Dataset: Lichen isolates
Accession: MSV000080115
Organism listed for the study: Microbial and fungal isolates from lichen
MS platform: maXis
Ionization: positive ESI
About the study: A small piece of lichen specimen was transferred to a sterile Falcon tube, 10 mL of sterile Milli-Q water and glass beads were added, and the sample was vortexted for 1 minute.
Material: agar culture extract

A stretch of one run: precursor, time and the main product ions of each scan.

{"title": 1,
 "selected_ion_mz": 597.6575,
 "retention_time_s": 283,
 "mz": [395.6750, 396.1769, 405.0087, 302.1359, 186.0760, 138.0565, 162.0774, 388.4753, 546.5983, 397.1658, 129.0773, 268.0948, 462.2362, 590.6927, 456.8876, 396.6749, 582.1326, 183.0944, 261.1596, 264.7519, 448.0813, 371.0339, 128.0684, 293.9945, 395.9608, 97.0289, 227.0660, 164.1018, 389.0915, 479.3481, 558.4395, 353.9219, 445.1960, 199.1017, 464.1016, 187.0770],
 "intensity": [100, 53, 33, 25, 21, 19, 18, 11, 11, 10, 10, 10, 10, 10, 10, 9, 9, 9, 9, 9, 9, 9, 9, 9, 9, 8, 8, 8, 8, 8, 8, 8, 8, 8, 7, 7]}

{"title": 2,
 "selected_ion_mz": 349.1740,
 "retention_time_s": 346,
 "mz": [330.1993, 287.1538, 247.8742, 308.8970, 105.8611, 102.1205, 322.9910, 290.8487],
 "intensity": [100, 92, 87, 70, 68, 67, 63, 62]}

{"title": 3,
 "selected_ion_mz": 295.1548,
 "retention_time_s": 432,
 "mz": [194.1115, 206.0790, 253.0376, 163.0859, 293.1806, 149.1356, 142.1248, 232.0719, 245.1343, 167.0290, 223.1658, 162.0911, 256.0862, 154.0731, 182.0777, 197.8566, 254.9694, 147.1153, 226.1790, 269.1713, 262.1930, 160.9628, 245.1904, 270.0112, 227.1739, 286.0123, 218.1602, 80.8803, 195.1168, 222.1589, 165.0107, 191.0100, 207.0459, 237.9977, 249.0357, 207.1347],
 "intensity": [100, 97, 95, 92, 92, 90, 86, 86, 85, 83, 83, 81, 80, 78, 78, 78, 78, 76, 76, 76, 75, 73, 73, 73, 71, 71, 70, 68, 68, 68, 66, 66, 66, 66, 64, 63]}

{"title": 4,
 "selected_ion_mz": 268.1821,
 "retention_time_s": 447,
 "mz": [266.1732, 98.8587, 197.0486, 241.0847, 251.1071, 179.0104, 210.9133, 239.1417, 119.9725, 148.9754, 167.1064, 105.0684, 209.0933, 252.2059, 53.0029, 154.0491, 207.1751, 134.0980, 184.8792, 224.0203, 224.1216, 251.9657, 230.1509, 245.0661, 186.0447, 248.1103, 206.1515],
 "intensity": [100, 36, 34, 34, 32, 31, 30, 30, 29, 29, 29, 27, 27, 27, 27, 27, 27, 26, 26, 26, 26, 25, 24, 22, 21, 21, 21]}

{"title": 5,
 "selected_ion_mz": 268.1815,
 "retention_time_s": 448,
 "mz": [266.1715, 257.9565, 196.9229, 165.1286, 214.0701, 156.1611, 264.2570, 132.0774, 266.0298, 213.1624, 251.1608, 61.9004, 183.0839, 191.0626, 229.2158, 263.3033, 266.0785, 223.0766, 196.0915, 118.8459, 128.9690, 132.9871, 212.7848, 224.0442, 229.1134, 184.8792, 249.8880, 181.1151, 207.0291],
 "intensity": [100, 18, 18, 17, 17, 16, 16, 15, 15, 15, 14, 14, 13, 13, 13, 13, 13, 13, 12, 12, 12, 12, 12, 12, 12, 12, 12, 11, 11]}

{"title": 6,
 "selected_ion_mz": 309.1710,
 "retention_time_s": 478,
 "mz": [196.0942, 143.9935, 145.1015, 148.1115, 145.9924, 302.6920, 148.0510, 281.0087, 241.0657, 299.0118, 208.1312, 193.1146, 209.0468, 252.9836, 196.0047, 259.0536, 172.0566, 257.0425, 263.1801, 159.1121, 188.0397, 214.2415, 269.0732, 307.0797, 114.9549, 292.9918, 307.3570, 197.1013, 272.8804, 307.1128, 221.0951, 288.8974, 307.1943],
 "intensity": [100, 68, 68, 59, 55, 52, 49, 48, 47, 47, 46, 45, 45, 44, 43, 43, 42, 42, 42, 41, 41, 41, 41, 41, 40, 40, 40, 39, 39, 39, 38, 38, 25]}

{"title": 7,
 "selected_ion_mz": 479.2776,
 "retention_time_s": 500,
 "mz": [258.1454, 244.1296, 259.1482, 260.1432, 246.1325, 245.1401, 200.1872, 97.8913, 260.1088, 167.9924, 183.1159, 400.9269, 133.0949, 131.0795, 196.0549, 199.1241, 118.1134, 155.0882, 176.1008, 456.1305, 462.2381, 465.0967, 227.1379, 256.1357, 136.1105, 179.1700, 257.1286],
 "intensity": [100, 35, 18, 8, 7, 5, 5, 4, 4, 4, 4, 4, 4, 4, 4, 4, 4, 3, 3, 3, 3, 3, 3, 3, 3, 3, 3]}

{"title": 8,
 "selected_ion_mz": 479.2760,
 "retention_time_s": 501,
 "mz": [258.1446, 244.1297, 259.1510, 245.1319, 260.1042, 256.1266, 204.8835, 446.9483, 405.0823, 135.1138, 242.1145, 455.1531, 195.0139, 274.2302, 155.1997, 197.0734, 224.1867, 477.2210, 151.8188, 198.1310, 250.3062, 280.1918, 263.1607, 387.1424, 237.1447, 284.1236, 234.1748, 453.1129, 129.1066, 189.8508],
 "intensity": [100, 39, 15, 8, 7, 5, 5, 5, 4, 4, 4, 4, 4, 4, 4, 4, 3, 3, 3, 3, 3, 3, 3, 3, 3, 3, 3, 3, 3, 3]}

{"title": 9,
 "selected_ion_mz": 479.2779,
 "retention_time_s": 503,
 "mz": [258.1470, 256.1293, 259.1518, 244.1297, 244.0696, 245.2215, 338.2013, 259.1230, 139.9007, 260.1505, 131.9468, 270.9801, 477.2236, 163.8264, 291.1414, 148.9047, 256.9276, 258.7782, 257.1359],
 "intensity": [100, 42, 23, 18, 11, 9, 9, 9, 8, 7, 7, 7, 7, 7, 7, 6, 6, 6, 5]}

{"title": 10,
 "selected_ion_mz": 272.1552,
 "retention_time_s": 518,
 "mz": [270.1415, 189.1636, 55.9765, 269.8810, 233.0437, 240.1463, 52.0236, 200.1059, 208.9524, 193.1206, 133.0927, 161.0844, 165.9686, 238.2193, 162.0635, 131.0843, 160.9910, 246.8987, 253.9444, 105.9128, 182.1184, 210.0875, 254.2331, 141.0546, 213.0550, 228.1009],
 "intensity": [100, 40, 37, 36, 35, 35, 32, 32, 30, 29, 28, 28, 28, 26, 26, 25, 25, 25, 25, 25, 24, 24, 23, 23, 22, 20]}

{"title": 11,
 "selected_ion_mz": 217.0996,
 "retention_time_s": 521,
 "mz": [103.0541, 199.9057, 105.0700, 202.1310, 197.9742, 159.1021, 161.1321],
 "intensity": [100, 100, 94, 93, 85, 74, 67]}

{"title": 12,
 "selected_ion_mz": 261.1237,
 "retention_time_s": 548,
 "mz": [246.1886, 147.1167, 60.0153, 133.8419, 195.0026, 105.0678, 163.1091, 160.9046, 136.0686, 232.0201, 171.0631, 229.1910, 130.0604, 204.9716, 241.0779, 168.9222, 112.0308, 122.0984, 156.9676, 213.0484, 215.1891, 94.9944, 156.0686, 114.0156, 123.0989, 227.1106, 237.8930, 78.0362, 213.1647, 107.0770, 228.1857, 246.0416, 247.1981, 234.0650],
 "intensity": [100, 52, 38, 37, 35, 33, 33, 32, 32, 32, 31, 31, 30, 30, 30, 30, 29, 29, 29, 29, 29, 28, 26, 26, 26, 26, 26, 25, 24, 23, 23, 23, 23, 23]}

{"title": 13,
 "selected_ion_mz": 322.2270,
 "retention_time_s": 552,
 "mz": [320.2175, 210.1329, 142.1293, 271.0353, 155.9716, 191.9047, 285.1372, 239.3040, 311.3860, 242.1792, 125.1033, 168.9454, 76.0984, 80.9285, 320.1608, 184.8785, 185.9708, 222.1437, 316.0182, 320.1145, 196.0099, 265.1789, 270.8584, 160.0371, 223.1208, 259.2615, 276.1911, 299.9620, 306.0529, 255.3091],
 "intensity": [100, 7, 7, 6, 6, 6, 6, 6, 6, 5, 5, 5, 5, 5, 5, 5, 5, 5, 5, 4, 4, 4, 4, 4, 4, 4, 4, 4, 4, 4]}

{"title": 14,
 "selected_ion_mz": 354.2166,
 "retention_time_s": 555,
 "mz": [336.2136, 306.1337, 276.8968, 141.1418, 345.6914, 194.9613, 256.0226, 261.8549, 285.1312, 301.8098, 337.2102, 290.0355, 315.1632, 111.1521, 235.1477, 333.9870, 142.0495, 336.2534, 149.0870, 229.1523, 240.0948, 334.0780, 217.1590, 307.2037, 313.0045, 293.2238, 173.8974, 318.2023, 327.3636, 352.0784, 133.0650, 240.2940, 352.2401, 292.2211],
 "intensity": [100, 39, 35, 35, 33, 32, 32, 32, 31, 31, 31, 30, 30, 28, 28, 28, 27, 27, 25, 25, 25, 25, 25, 25, 25, 24, 23, 23, 23, 23, 22, 22, 22, 20]}

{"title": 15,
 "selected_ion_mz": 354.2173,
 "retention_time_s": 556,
 "mz": [292.2274, 336.2119, 245.0998, 317.8860, 142.0453, 197.1320, 257.1254, 139.9006, 201.0300, 349.8854, 195.1000, 209.8188, 268.9655, 190.9824, 304.9226, 310.9269, 318.2126, 227.9544, 347.4214, 352.2376],
 "intensity": [100, 95, 71, 65, 56, 52, 52, 50, 50, 50, 48, 48, 46, 45, 45, 44, 44, 43, 43, 34]}

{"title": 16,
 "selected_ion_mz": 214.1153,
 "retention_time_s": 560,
 "mz": [97.1110, 194.1587, 107.0462, 129.0523, 189.7878, 211.9316, 142.0014, 176.1007, 162.0783, 87.0159, 161.0739, 183.9085, 117.1032, 119.9744, 177.1270],
 "intensity": [100, 69, 66, 59, 59, 55, 54, 53, 51, 50, 50, 50, 49, 44, 44]}

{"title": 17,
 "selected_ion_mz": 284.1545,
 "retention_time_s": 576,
 "mz": [247.1674, 247.7184, 149.1479, 223.2017, 161.0943, 251.2048, 265.0241, 217.1122, 282.1646, 174.8933, 97.9859, 218.1601, 222.8598, 265.1343, 212.9850, 200.8751, 202.8971, 268.2091, 245.0566, 250.1931, 218.8666, 247.2425, 137.0807, 263.9074, 137.0970, 249.1710, 266.2058],
 "intensity": [100, 100, 90, 90, 85, 85, 85, 81, 81, 80, 78, 78, 75, 75, 73, 71, 71, 69, 68, 68, 66, 63, 61, 61, 59, 59, 53]}

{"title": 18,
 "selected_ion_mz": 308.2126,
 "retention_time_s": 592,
 "mz": [306.1993, 200.2572, 276.7967, 75.0240, 232.8392, 189.0588, 193.0839, 256.9177, 60.0029, 203.0355, 268.1725, 286.1363, 278.1229, 294.2260, 189.0889, 292.0994, 302.1273, 183.8165, 239.1656, 153.0596, 231.1385, 305.1516, 199.0619, 246.0446, 172.8745, 238.1784, 221.0888, 306.1628, 264.9197, 297.8629],
 "intensity": [100, 52, 48, 46, 46, 44, 42, 42, 40, 40, 37, 37, 37, 37, 34, 33, 33, 33, 33, 32, 32, 32, 31, 31, 30, 30, 29, 29, 28, 28]}

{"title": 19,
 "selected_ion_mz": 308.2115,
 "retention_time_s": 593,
 "mz": [306.1999, 306.1587, 290.2182, 107.9666, 203.0584, 266.0713, 223.1180, 297.1114, 181.0852, 192.0925, 271.2618, 258.2564, 132.0359, 113.0423, 202.8911, 274.1015, 156.8854, 206.0617, 270.7867, 205.0743, 298.9807, 192.9403, 222.1115, 182.0614, 223.0877, 230.8605, 103.0359, 150.1801, 305.1532],
 "intensity": [100, 68, 52, 51, 50, 50, 48, 48, 46, 46, 46, 45, 44, 44, 44, 44, 43, 43, 41, 40, 40, 38, 37, 36, 35, 33, 32, 32, 32]}

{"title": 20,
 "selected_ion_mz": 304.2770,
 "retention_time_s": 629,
 "mz": [122.0813, 206.1515, 302.2682, 118.0895, 220.9529, 105.0722, 215.1688, 61.0606, 190.8705, 205.0629, 288.0420, 92.8974, 206.1903, 262.8474, 302.0930, 217.9807, 107.0853, 192.9292, 245.8825, 247.0918, 158.1043, 257.8855, 263.0830, 257.0359, 270.0305],
 "intensity": [100, 73, 65, 56, 55, 53, 45, 44, 43, 43, 42, 40, 38, 38, 38, 37, 36, 36, 35, 35, 34, 34, 34, 33, 33]}

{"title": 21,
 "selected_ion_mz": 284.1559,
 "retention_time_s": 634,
 "mz": [268.2593, 228.1363, 229.2422, 176.9149, 224.1388, 223.9273, 189.8589, 254.1338, 233.7940, 223.9005, 244.2625, 150.8637, 226.9726, 198.2176, 218.8690, 177.1083, 156.9601, 157.0598, 223.2428, 129.9945, 135.0003, 172.1817, 199.8913, 207.9487, 186.2342, 269.2618, 182.9621, 214.0810],
 "intensity": [100, 29, 26, 24, 22, 22, 22, 22, 21, 20, 20, 20, 20, 19, 19, 18, 18, 18, 18, 17, 17, 17, 17, 17, 17, 16, 16, 16]}

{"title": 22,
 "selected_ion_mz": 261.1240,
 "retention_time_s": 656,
 "mz": [244.2033, 215.0142, 240.0748, 98.1021, 224.2762, 193.1312, 177.9917, 217.1588, 159.0318, 250.9931, 157.0251, 161.1068, 246.0950, 239.0274],
 "intensity": [100, 94, 89, 77, 77, 76, 71, 71, 62, 58, 56, 56, 56, 53]}

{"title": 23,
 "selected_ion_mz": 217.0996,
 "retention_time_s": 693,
 "mz": [122.1001, 194.9836, 156.9530, 132.0887, 158.0771, 171.0245, 187.0613, 213.1942, 131.8989, 215.1195, 178.9784, 175.1144, 156.0864, 128.9530, 189.1442],
 "intensity": [100, 57, 55, 53, 53, 52, 49, 49, 48, 45, 44, 43, 41, 38, 36]}

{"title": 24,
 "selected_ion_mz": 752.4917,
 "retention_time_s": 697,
 "mz": [437.1901, 438.1960, 338.3063, 225.1656, 439.1857, 535.8422, 575.0665, 373.0036, 152.9000, 748.4885, 173.1289, 226.9492, 387.9149, 633.7191, 211.9928, 346.7953, 429.8961, 561.8221, 711.9710, 431.0110, 435.5228, 638.7747, 184.8939],
 "intensity": [100, 29, 11, 8, 7, 7, 7, 7, 6, 6, 6, 6, 6, 6, 6, 6, 6, 6, 6, 6, 6, 6, 5]}

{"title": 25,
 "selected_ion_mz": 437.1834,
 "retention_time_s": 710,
 "mz": [434.2685, 435.2770, 317.0030, 435.2300, 108.9637, 422.1024, 430.2545, 252.1769, 389.9750, 432.3543, 374.8774, 349.0073, 422.3519, 377.0540, 254.9025, 353.9928, 397.8321, 253.1324, 357.1529, 357.8680, 219.1313, 309.1531, 318.2161, 133.1039, 173.0710, 401.2296, 235.0833, 297.2419, 352.4254, 102.0382, 229.1339, 305.9418, 381.0959, 406.1284, 379.1689, 421.3652],
 "intensity": [100, 95, 93, 91, 86, 86, 86, 85, 85, 85, 81, 79, 79, 78, 72, 72, 72, 71, 71, 71, 69, 69, 69, 67, 67, 67, 66, 66, 66, 64, 64, 64, 64, 62, 59, 53]}

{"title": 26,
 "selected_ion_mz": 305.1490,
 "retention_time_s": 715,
 "mz": [303.1373, 129.0183, 184.8983, 296.1034, 220.1163, 218.9779, 262.8537, 149.9727, 121.9313, 206.1551, 218.8601, 224.9620, 265.2374, 144.9935, 263.8965, 68.8848, 241.1025, 264.9068, 140.8934, 279.9783, 303.1939, 281.9190],
 "intensity": [100, 81, 77, 74, 72, 71, 68, 67, 65, 64, 64, 64, 64, 61, 61, 57, 57, 55, 52, 52, 51, 42]}

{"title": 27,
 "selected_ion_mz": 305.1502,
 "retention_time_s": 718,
 "mz": [239.1599, 303.1416, 106.9743, 220.8260, 117.0839, 268.1764, 206.1515, 237.9917, 263.9013, 255.9016, 273.0221, 287.1344, 149.0263, 187.9007, 279.9289, 227.8945, 197.9015, 245.8891, 264.9041, 303.1925],
 "intensity": [100, 97, 84, 66, 63, 62, 57, 57, 57, 56, 56, 54, 53, 51, 48, 46, 44, 44, 44, 43]}

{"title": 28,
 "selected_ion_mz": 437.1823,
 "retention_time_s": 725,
 "mz": [206.1500, 355.3116, 339.3620, 371.1557, 234.1856, 325.8664, 235.1928, 215.1101, 334.8379, 393.8951, 421.3456, 285.9006, 380.1905, 435.2140, 435.2514, 293.7822, 312.3806, 184.8568, 261.0850, 303.1071, 303.8907, 395.2354],
 "intensity": [100, 86, 83, 78, 67, 67, 65, 64, 62, 62, 62, 58, 57, 57, 57, 53, 53, 51, 51, 51, 50, 50]}

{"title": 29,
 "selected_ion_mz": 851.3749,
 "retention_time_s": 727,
 "mz": [437.1939, 438.1932, 439.2055, 353.2557, 410.9039, 810.8093, 352.8593, 387.1309, 220.2733, 754.6702, 317.7940, 431.2959, 737.5827, 380.8981, 404.9904, 406.9997, 424.8880, 342.1257, 437.0315, 552.4912, 441.2065, 301.1186, 436.3324, 728.9161, 806.7507, 438.9893, 510.8008, 134.0195, 385.1323, 381.8971, 226.9430, 362.9315, 397.2967, 508.0649, 731.2180, 437.2956],
 "intensity": [100, 26, 11, 7, 7, 7, 6, 6, 6, 6, 6, 6, 6, 5, 5, 5, 5, 5, 5, 5, 5, 5, 5, 5, 5, 4, 4, 4, 4, 4, 4, 4, 4, 4, 4, 4]}

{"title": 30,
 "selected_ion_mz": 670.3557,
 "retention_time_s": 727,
 "mz": [437.1934, 438.1936, 303.1118, 439.2396, 358.9233, 304.1275, 432.9426, 343.3011, 218.1544, 437.7975, 380.8554, 440.2054, 403.8736, 300.2661, 436.2787, 332.1526, 285.2051, 439.1971, 256.1706],
 "intensity": [100, 23, 13, 9, 9, 6, 6, 6, 6, 6, 6, 6, 6, 5, 5, 5, 5, 5, 4]}
